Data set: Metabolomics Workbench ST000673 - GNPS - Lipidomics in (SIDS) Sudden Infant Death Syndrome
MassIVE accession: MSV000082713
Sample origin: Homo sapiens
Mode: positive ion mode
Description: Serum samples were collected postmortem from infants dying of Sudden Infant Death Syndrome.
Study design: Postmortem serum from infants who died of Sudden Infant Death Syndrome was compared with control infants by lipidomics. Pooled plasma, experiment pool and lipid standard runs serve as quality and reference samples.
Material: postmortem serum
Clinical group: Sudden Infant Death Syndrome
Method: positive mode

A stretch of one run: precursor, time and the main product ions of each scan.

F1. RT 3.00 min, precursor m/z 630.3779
             idx              m/z    INTENSITY (%)
               1          100.113             19.1
               2          119.086             11.9
               3          133.064              2.9
               4          263.128              4.9
               5          307.119              2.4
               6          397.199              5.9
               7          411.182              4.3
               8          531.272             58.3
               9          630.378            100.0

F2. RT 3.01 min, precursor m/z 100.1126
             idx              m/z    INTENSITY (%)
               1           53.043              3.5
               2           55.058            100.0
               3           55.083              2.7
               4           59.063              4.7
               5           83.088             77.8
               6          100.114             93.5

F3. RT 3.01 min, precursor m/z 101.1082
             idx              m/z    INTENSITY (%)
               1           55.056              3.5
               2           55.067              2.2
               3           56.059              8.3
               4           56.066              2.7
               5           59.063             61.6
               6           60.048             10.3
               7           60.058              1.7
               8           60.081              1.7
               9           60.092              2.3
              10           83.083              2.0
              11           84.088             12.1
              12          101.109            100.0

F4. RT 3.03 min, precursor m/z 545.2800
             idx              m/z    INTENSITY (%)
               1          165.031              4.4
               2          183.041             12.5
               3          229.002             29.2
               4          295.222              2.5
               5          379.104              8.8
               6          435.167            100.0
               7          545.278             42.5

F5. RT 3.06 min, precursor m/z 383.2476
             idx              m/z    INTENSITY (%)
               1          323.224            100.0
               2          341.238              2.4
               3          383.248             17.8

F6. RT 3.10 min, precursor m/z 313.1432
             idx              m/z    INTENSITY (%)
               1           65.043              4.1
               2           91.055             89.7
               3          149.023            100.0
               4          170.083              4.1
               5          184.098              3.4
               6          205.086             27.1
               7          212.143              2.8
               8          222.125              2.8
               9          239.068              6.8
              10          253.253              3.0
              11          295.306              3.3
              12          296.216              5.4
              13          296.227              3.3
              14          313.147             66.7

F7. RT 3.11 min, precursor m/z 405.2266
             idx              m/z    INTENSITY (%)
               1          322.186              2.4
               2          323.225            100.0
               3          341.240              5.8
               4          364.250             11.0
               5          405.230             43.2

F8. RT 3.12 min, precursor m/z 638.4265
             idx              m/z    INTENSITY (%)
               1           59.064             10.9
               2          293.217              0.6
               3          294.204              1.6
               4          575.400              0.6
               5          582.240              2.3
               6          582.279              0.6
               7          593.357              1.2
               8          621.299              2.2
               9          621.336              1.3
              10          638.422            100.0

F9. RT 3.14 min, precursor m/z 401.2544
             idx              m/z    INTENSITY (%)
               1           95.088              4.4
               2          157.102              2.8
               3          272.155             11.1
               4          312.304             21.7
               5          323.225            100.0
               6          341.083             12.5
               7          343.187              4.2
               8          343.204              2.1
               9          383.226              8.8
              10          383.248             18.7
              11          383.290              4.4
              12          383.316             13.2
              13          383.332              3.3
              14          401.252             44.4

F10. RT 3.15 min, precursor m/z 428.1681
             idx              m/z    INTENSITY (%)
               1          161.098             25.5
               2          175.111             14.4
               3          231.174             94.9
               4          261.185             35.6
               5          308.255              7.6
               6          327.219             22.2
               7          372.195              2.8
               8          387.240              5.7
               9          393.335              3.6
              10          393.379              3.6
              11          398.153              5.7
              12          398.170              7.5
              13          411.341              2.9
              14          428.169            100.0

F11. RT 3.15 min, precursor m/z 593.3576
             idx              m/z    INTENSITY (%)
               1          251.049              2.9
               2          307.107             10.4
               3          339.251              6.0
               4          363.172             30.5
               5          419.233             17.5
               6          475.297             11.9
               7          522.442              3.1
               8          540.457              2.8
               9          558.459              7.4
              10          558.473              2.0
              11          575.461              1.6
              12          575.491              2.1
              13          576.474              5.6
              14          593.357            100.0

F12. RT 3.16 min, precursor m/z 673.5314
             idx              m/z    INTENSITY (%)
               1          329.242            100.0
               2          367.280             16.2
               3          389.260              5.7
               4          613.503              5.0
               5          673.533             65.1

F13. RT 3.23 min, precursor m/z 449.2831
             idx              m/z    INTENSITY (%)
               1           59.063             56.0
               2          104.993              5.2
               3          263.209              3.7
               4          315.225              5.9
               5          348.177              3.5
               6          367.282            100.0
               7          375.241              5.4
               8          389.248              8.7
               9          389.267             20.8
              10          408.189              4.0
              11          408.291              3.8
              12          414.325              5.0
              13          432.351              7.1
              14          449.284             58.5

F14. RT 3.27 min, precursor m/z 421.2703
             idx              m/z    INTENSITY (%)
               1          113.002             13.8
               2          169.026             48.6
               3          253.253              3.5
               4          256.998              4.1
               5          300.987              2.8
               6          314.003              6.4
               7          326.043              2.5
               8          338.963              2.6
               9          339.201              4.9
              10          361.043              2.7
              11          363.141              3.6
              12          386.339              5.1
              13          404.326              1.9
              14          421.269            100.0

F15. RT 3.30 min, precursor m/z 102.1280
             idx              m/z    INTENSITY (%)
               1           58.069             10.7
               2           60.049             85.3
               3           60.085             16.2
               4           72.083              2.9
               5           74.100              6.4
               6           84.083              1.9
               7          102.129            100.0

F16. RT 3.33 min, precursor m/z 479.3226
             idx              m/z    INTENSITY (%)
               1           59.062             13.1
               2           88.077              9.4
               3           88.114            100.0
               4           89.116             19.3
               5          461.380              8.9

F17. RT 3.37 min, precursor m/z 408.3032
             idx              m/z    INTENSITY (%)
               1           57.074              2.2
               2           71.088              4.1
               3          113.134              2.9
               4          149.024            100.0
               5          167.034             14.2
               6          261.149              3.5
               7          279.160              8.4
               8          391.284             57.0

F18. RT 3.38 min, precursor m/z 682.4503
             idx              m/z    INTENSITY (%)
               1          119.087             22.7
               2          133.066             10.9
               3          237.162             11.1
               4          353.193             14.9
               5          397.199             10.8
               6          411.178             19.5
               7          413.188             10.5
               8          531.277             19.4
               9          581.267             11.2
              10          608.263             20.4
              11          622.191             12.0
              12          637.340             84.9
              13          665.344             77.2
              14          682.445            100.0

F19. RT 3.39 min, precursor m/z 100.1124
             idx              m/z    INTENSITY (%)
               1           53.041              3.0
               2           55.058             77.5
               3           58.067              2.2
               4           59.065              2.5
               5           59.070              2.1
               6           83.087             75.2
               7          100.114            100.0

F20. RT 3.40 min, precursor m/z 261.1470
             idx              m/z    INTENSITY (%)
               1           54.994             11.4
               2           88.113             28.7
               3           98.977            100.0
               4           99.977             36.4
               5          141.001             20.4
               6          141.015             13.6
               7          158.994             90.9
               8          159.040             24.1
               9          160.003             41.1
              10          160.035             36.3
              11          167.113             14.8
              12          178.101             15.3
              13          180.176             10.3
              14          226.182             11.5

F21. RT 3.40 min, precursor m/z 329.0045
             idx              m/z    INTENSITY (%)
               1           80.973              6.3
               2           98.984            100.0
               3          174.987             23.1
               4          176.987             14.1
               5          181.047              9.5
               6          253.001             24.6
               7          269.195              8.7
               8          270.150              2.9
               9          284.289              8.9
              10          312.169             12.4
              11          312.237              9.3
              12          312.310              3.1
              13          329.000             74.9

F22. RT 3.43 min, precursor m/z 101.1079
             idx              m/z    INTENSITY (%)
               1           55.057             10.4
               2           56.062              7.7
               3           59.065             37.5
               4           60.050             10.0
               5           84.090             13.1
               6          101.110            100.0

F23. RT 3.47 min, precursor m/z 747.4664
             idx              m/z    INTENSITY (%)
               1          177.085             17.1
               2          276.097              9.1
               3          294.101              4.8
               4          382.143              5.1
               5          400.150              9.1
               6          413.262              4.5
               7          438.201              7.7
               8          506.188             60.7
               9          562.253             52.9
              10          600.303              5.7
              11          618.316            100.0
              12          674.376             38.2
              13          730.442             46.4
              14          747.460             65.6

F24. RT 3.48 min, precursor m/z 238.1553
             idx              m/z    INTENSITY (%)
               1           59.054             12.8
               2           84.081             34.2
               3           87.047             12.5
               4           88.111             28.2
               5           95.024             15.2
               6          112.051             20.1
               7          133.069             11.6
               8          151.058             11.0
               9          154.102             19.4
              10          196.113             31.2
              11          196.136             35.9
              12          196.912              9.4
              13          221.151             50.9
              14          238.152            100.0

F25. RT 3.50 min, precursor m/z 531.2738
             idx              m/z    INTENSITY (%)
               1          117.073              2.2
               2          119.086             41.3
               3          133.066             10.8
               4          135.080              1.9
               5          235.154              3.4
               6          243.100              3.1
               7          261.115              3.3
               8          263.123              5.4
               9          307.119              4.4
              10          397.199             11.4
              11          411.173              6.7
              12          471.251              2.0
              13          490.278              1.5
              14          531.272            100.0

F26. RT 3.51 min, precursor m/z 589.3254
             idx              m/z    INTENSITY (%)
               1           59.064             12.8
               2          303.206              0.7
               3          413.260              1.1
               4          531.237              0.7
               5          531.259              2.0
               6          571.418              1.3
               7          572.333              1.0
               8          572.361              0.8
               9          572.515              0.5
              10          587.448              0.8
              11          589.325            100.0

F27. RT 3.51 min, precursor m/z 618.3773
             idx              m/z    INTENSITY (%)
               1           88.078              2.3
               2           88.113             26.9
               3          119.089              1.3
               4          397.210              1.2
               5          441.320              1.6
               6          499.136              1.4
               7          500.158              1.3
               8          531.271              5.0
               9          557.156              2.1
              10          558.170              1.2
              11          559.165             18.6
              12          618.372            100.0

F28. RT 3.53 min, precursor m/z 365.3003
             idx              m/z    INTENSITY (%)
               1           84.090              0.7
               2           95.086              0.7
               3          109.102              2.0
               4          141.105              0.6
               5          180.082              0.8
               6          181.061              1.0
               7          222.123              1.5
               8          238.161              0.9
               9          263.148              0.6
              10          264.178              2.0
              11          281.195              1.1
              12          282.144              1.7
              13          323.209              1.9
              14          365.303            100.0

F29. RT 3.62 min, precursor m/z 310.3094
             idx              m/z    INTENSITY (%)
               1          101.061              6.6
               2          166.120              4.6
               3          179.104              4.3
               4          181.053              4.3
               5          237.111             16.7
               6          250.151              4.6
               7          250.176              6.5
               8          250.227              4.7
               9          265.178              8.1
              10          293.175            100.0
              11          293.217              4.1
              12          293.237              9.0
              13          293.277              5.5
              14          310.311             78.6

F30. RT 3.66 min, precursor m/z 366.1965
             idx              m/z    INTENSITY (%)
               1           88.113             41.6
               2          149.021              3.6
               3          181.056             10.4
               4          201.046              8.6
               5          223.109             13.1
               6          257.212              3.8
               7          265.104              3.9
               8          279.091            100.0
               9          279.190              4.5
              10          282.183              9.7
              11          283.170              4.0
              12          296.916              4.7
              13          331.252             12.9
              14          349.299             18.0

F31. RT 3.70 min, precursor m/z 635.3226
             idx              m/z    INTENSITY (%)
               1          163.111              2.3
               2          219.174              5.1
               3          223.054              1.4
               4          241.193              1.4
               5          271.209              1.9
               6          279.114              2.3
               7          335.183              1.5
               8          361.094              2.5
               9          467.136              7.4
              10          523.197             15.1
              11          573.176              1.8
              12          579.263             20.9
              13          618.178              7.6
              14          635.323            100.0

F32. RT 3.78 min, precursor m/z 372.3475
             idx              m/z    INTENSITY (%)
               1           88.077              6.3
               2           88.114              2.5
               3          106.088              2.8
               4          130.056              1.7
               5          277.295              1.7
               6          281.247              2.6
               7          305.281              3.4
               8          311.295             26.8
               9          323.294              3.6
              10          354.327              2.5
              11          355.109             21.1
              12          355.320              5.9
              13          355.338              2.3
              14          372.347            100.0

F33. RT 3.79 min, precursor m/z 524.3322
             idx              m/z    INTENSITY (%)
               1           88.115              4.9
               2          133.064             24.7
               3          184.075             19.4
               4          357.242            100.0
               5          373.240              5.5
               6          453.405              8.2
               7          471.413             37.5
               8          489.424             46.3
               9          506.349              5.9
              10          506.369              5.0
              11          507.304              5.9
              12          507.435             23.8
              13          507.457             11.5
              14          524.331             19.7

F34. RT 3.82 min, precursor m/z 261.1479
             idx              m/z    INTENSITY (%)
               1           98.978            100.0
               2           99.982             36.4
               3          123.081              9.7
               4          140.003             30.9
               5          141.011             38.8
               6          141.039             10.4
               7          158.996             60.5
               8          160.001             63.4
               9          160.035             27.6
              10          201.067             18.5
              11          220.071             12.9

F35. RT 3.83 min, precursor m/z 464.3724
             idx              m/z    INTENSITY (%)
               1           74.098             62.3
               2          165.091              2.5
               3          171.136              3.2
               4          267.258              4.0
               5          294.263              3.0
               6          419.414              2.9
               7          419.431              5.0
               8          423.328              6.1
               9          429.376              5.2
              10          434.422              2.6
              11          435.431              2.8
              12          447.292              2.3
              13          447.385              5.0
              14          464.374            100.0

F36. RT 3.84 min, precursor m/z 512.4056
             idx              m/z    INTENSITY (%)
               1           88.114              6.7
               2           89.061             10.4
               3          133.086             20.5
               4          177.114             12.9
               5          279.234              5.9
               6          327.202            100.0
               7          361.307              4.7
               8          421.372             17.3
               9          431.346              5.5
              10          445.365              6.0
              11          467.361              8.2
              12          477.352             12.0
              13          477.390              6.9
              14          495.378             35.9

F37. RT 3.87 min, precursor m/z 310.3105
             idx              m/z    INTENSITY (%)
               1           72.082              1.6
               2          101.059              3.6
               3          149.097              1.4
               4          159.078              1.4
               5          166.119              1.7
               6          209.120              3.6
               7          209.164              1.4
               8          237.115              4.5
               9          250.229              2.8
              10          251.134              2.4
              11          265.177              3.9
              12          293.178             26.7
              13          293.213              2.1
              14          310.310            100.0

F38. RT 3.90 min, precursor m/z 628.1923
             idx              m/z    INTENSITY (%)
               1          207.031              5.7
               2          223.063             25.3
               3          266.998             19.1
               4          281.051             19.0
               5          297.079              8.3
               6          341.017             16.5
               7          355.070             85.9
               8          371.100            100.0
               9          429.090             14.3
              10          445.120             21.9
              11          593.161              7.6
              12          611.164              5.1
              13          611.319              4.3
              14          628.191             70.0

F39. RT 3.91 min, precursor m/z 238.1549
             idx              m/z    INTENSITY (%)
               1           84.083             21.3
               2           88.114              8.6
               3          113.030              7.1
               4          137.030              5.5
               5          137.101              5.2
               6          154.063              9.9
               7          154.097              9.7
               8          155.076              6.3
               9          168.112              5.3
              10          196.108             17.1
              11          196.140             27.5
              12          203.145              7.0
              13          221.153             12.9
              14          238.155            100.0

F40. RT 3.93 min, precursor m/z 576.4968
             idx              m/z    INTENSITY (%)
               1          137.133              2.0
               2          279.231             28.9
               3          375.322              2.2
               4          447.346              2.5
               5          523.446              5.8
               6          541.464             13.6
               7          558.470              2.3
               8          559.469            100.0
               9          576.493             75.8

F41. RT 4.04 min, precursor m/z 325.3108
             idx              m/z    INTENSITY (%)
               1           57.078              6.0
               2           69.071              6.1
               3           88.114             25.6
               4          100.116              6.0
               5          123.118              9.1
               6          163.147             11.5
               7          180.175             42.1
               8          190.159              7.5
               9          208.169            100.0
              10          226.184              7.0
              11          251.243             10.4
              12          266.121              8.9
              13          283.179              9.6
              14          308.253             51.9

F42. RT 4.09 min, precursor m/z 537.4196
             idx              m/z    INTENSITY (%)
               1           59.063             16.6
               2          281.048              1.8
               3          282.052              1.9
               4          313.277              1.4
               5          337.202              6.5
               6          361.095              1.5
               7          416.020              1.3
               8          477.328              8.7
               9          502.433              1.4
              10          504.093              3.2
              11          519.469              2.9
              12          520.413              2.3
              13          535.687              1.5
              14          537.418            100.0

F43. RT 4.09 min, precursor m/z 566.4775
             idx              m/z    INTENSITY (%)
               1           88.113             26.9
               2          135.117              1.5
               3          147.115              1.4
               4          161.138              1.4
               5          257.227              1.6
               6          335.253              1.3
               7          369.350             56.0
               8          419.341              1.6
               9          419.354              1.2
              10          479.374              8.1
              11          531.431              1.5
              12          548.384              1.8
              13          549.418              1.9
              14          566.474            100.0

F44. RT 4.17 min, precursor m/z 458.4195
             idx              m/z    INTENSITY (%)
               1           88.077              5.5
               2           88.114            100.0
               3          351.328              2.1
               4          357.270              5.0
               5          398.293              7.4
               6          417.271              4.1
               7          423.324              4.4
               8          423.359              2.6
               9          441.339              2.3
              10          441.366              2.3
              11          441.392              2.8
              12          458.417             80.9

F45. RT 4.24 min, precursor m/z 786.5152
             idx              m/z    INTENSITY (%)
               1           59.063              3.6
               2           88.112              1.2
               3          184.073             29.4
               4          335.255              4.3
               5          337.272              3.6
               6          616.165              1.6
               7          654.540              1.7
               8          726.341              2.0
               9          742.392              1.6
              10          768.485              1.2
              11          768.549              1.3
              12          769.494              1.8
              13          784.074              1.1
              14          786.514            100.0

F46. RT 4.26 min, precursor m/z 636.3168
             idx              m/z    INTENSITY (%)
               1          563.229              2.7
               2          589.283             10.1
               3          619.293            100.0
               4          636.320             11.4

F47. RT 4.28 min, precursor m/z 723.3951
             idx              m/z    INTENSITY (%)
               1           59.064              6.3
               2          599.741              1.4
               3          608.496              1.8
               4          616.180              3.2
               5          618.165              3.4
               6          661.197              2.0
               7          663.166              2.2
               8          663.195              2.1
               9          663.417              2.1
              10          682.219              1.8
              11          687.403              1.6
              12          705.494              2.3
              13          706.490              2.1
              14          723.398            100.0

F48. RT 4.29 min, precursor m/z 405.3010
             idx              m/z    INTENSITY (%)
               1           57.074              6.4
               2           71.087             12.8
               3           85.103              4.0
               4          113.134              5.6
               5          127.148              4.8
               6          149.023             41.0
               7          167.030              2.9
               8          237.229             15.6
               9          261.151              5.5
              10          275.165              9.2
              11          279.153              5.0
              12          323.225              3.3
              13          388.326              4.3
              14          405.299            100.0

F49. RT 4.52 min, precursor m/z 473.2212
             idx              m/z    INTENSITY (%)
               1          147.020             13.6
               2          147.117              4.1
               3          165.031              4.8
               4          210.991              3.6
               5          229.002              5.0
               6          305.034              6.0
               7          361.096             12.5
               8          417.157            100.0
               9          473.220             49.8

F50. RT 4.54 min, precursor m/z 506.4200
             idx              m/z    INTENSITY (%)
               1           88.077              2.8
               2           88.114             51.7
               3          147.022              5.3
               4          233.161              1.5
               5          241.060              1.4
               6          256.262              2.6
               7          271.203              3.2
               8          321.027             10.9
               9          335.172              6.7
              10          377.090             30.6
              11          433.150             39.0
              12          489.214             34.9
              13          489.252              4.3
              14          506.415            100.0

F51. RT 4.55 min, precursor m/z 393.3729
             idx              m/z    INTENSITY (%)
               1           57.071              7.1
               2           71.084              4.9
               3          109.101             26.9
               4          149.023            100.0
               5          150.026             85.5
               6          151.029             58.6
               7          167.032              8.1
               8          168.033             14.9
               9          169.039              8.8
              10          263.148              8.2
              11          267.263              5.2
              12          281.167              9.0
              13          375.368              6.1
              14          393.371             60.9

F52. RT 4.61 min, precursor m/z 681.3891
             idx              m/z    INTENSITY (%)
               1           59.064              3.1
               2          271.207              2.4
               3          279.115              3.4
               4          335.176              4.9
               5          453.122              5.4
               6          509.183             22.5
               7          565.246             17.7
               8          621.309            100.0
               9          622.312              7.8

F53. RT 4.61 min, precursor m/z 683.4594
             idx              m/z    INTENSITY (%)
               1          335.175              2.2
               2          336.185              3.4
               3          509.185              2.3
               4          510.187             10.5
               5          511.189              8.1
               6          511.216              2.2
               7          566.253              7.6
               8          567.246             13.4
               9          567.270              5.5
              10          621.312              2.7
              11          622.310             12.1
              12          623.314            100.0
              13          663.249              2.2
              14          683.463             28.2

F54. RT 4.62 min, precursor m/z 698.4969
             idx              m/z    INTENSITY (%)
               1           74.108              3.8
               2          184.072             23.5
               3          521.135              6.7
               4          594.165             14.3
               5          621.322              3.7
               6          622.285              7.3
               7          622.329             11.0
               8          638.140             11.1
               9          638.161             70.9
              10          638.312             14.8
              11          639.319             11.1
              12          681.370             26.8
              13          681.553              3.8
              14          698.491            100.0

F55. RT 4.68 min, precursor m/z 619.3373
             idx              m/z    INTENSITY (%)
               1          265.267             33.0
               2          559.188             12.0
               3          560.185            100.0
               4          602.339             24.9
               5          619.331             63.1

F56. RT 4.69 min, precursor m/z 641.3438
             idx              m/z    INTENSITY (%)
               1          337.182              2.0
               2          455.127              3.3
               3          456.130              2.9
               4          510.185              2.9
               5          511.190             10.8
               6          512.193             16.5
               7          567.250              5.9
               8          568.255             16.2
               9          623.312              4.2
              10          624.316            100.0
              11          641.344             18.5

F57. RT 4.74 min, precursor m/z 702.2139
             idx              m/z    INTENSITY (%)
               1          223.061             10.2
               2          266.997              7.2
               3          281.048             13.3
               4          297.082              6.3
               5          341.018             19.7
               6          355.069             44.2
               7          371.100             42.9
               8          429.086             30.4
               9          445.117             31.9
              10          643.291             21.8
              11          644.289             25.1
              12          667.165              5.1
              13          667.184              4.2
              14          702.209            100.0

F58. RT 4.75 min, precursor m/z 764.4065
             idx              m/z    INTENSITY (%)
               1          143.117             17.7
               2          143.153            100.0
               3          144.116             10.2
               4          144.158             31.6
               5          509.176             12.7
               6          565.245             13.7
               7          579.534             15.6
               8          616.172             13.7
               9          617.175             81.7
              10          621.307             94.4
              11          623.499              4.9
              12          644.297             11.1
              13          663.316             22.7
              14          704.293             22.3

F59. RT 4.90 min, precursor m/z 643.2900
             idx              m/z    INTENSITY (%)
               1          105.070              1.9
               2          385.295              0.5
               3          386.299              0.8
               4          506.356              1.1
               5          520.333              0.6
               6          625.407              0.7
               7          626.411             21.2
               8          643.290            100.0

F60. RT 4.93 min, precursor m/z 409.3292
             idx              m/z    INTENSITY (%)
               1           71.089              5.9
               2          113.134              6.9
               3          123.115              3.3
               4          149.023            100.0
               5          150.027             44.0
               6          151.069              3.7
               7          167.034             13.5
               8          168.039              6.9
               9          262.152              5.4
              10          279.159              7.1
              11          280.161             10.3
              12          308.207              4.9
              13          391.322              3.7
              14          392.287             86.9
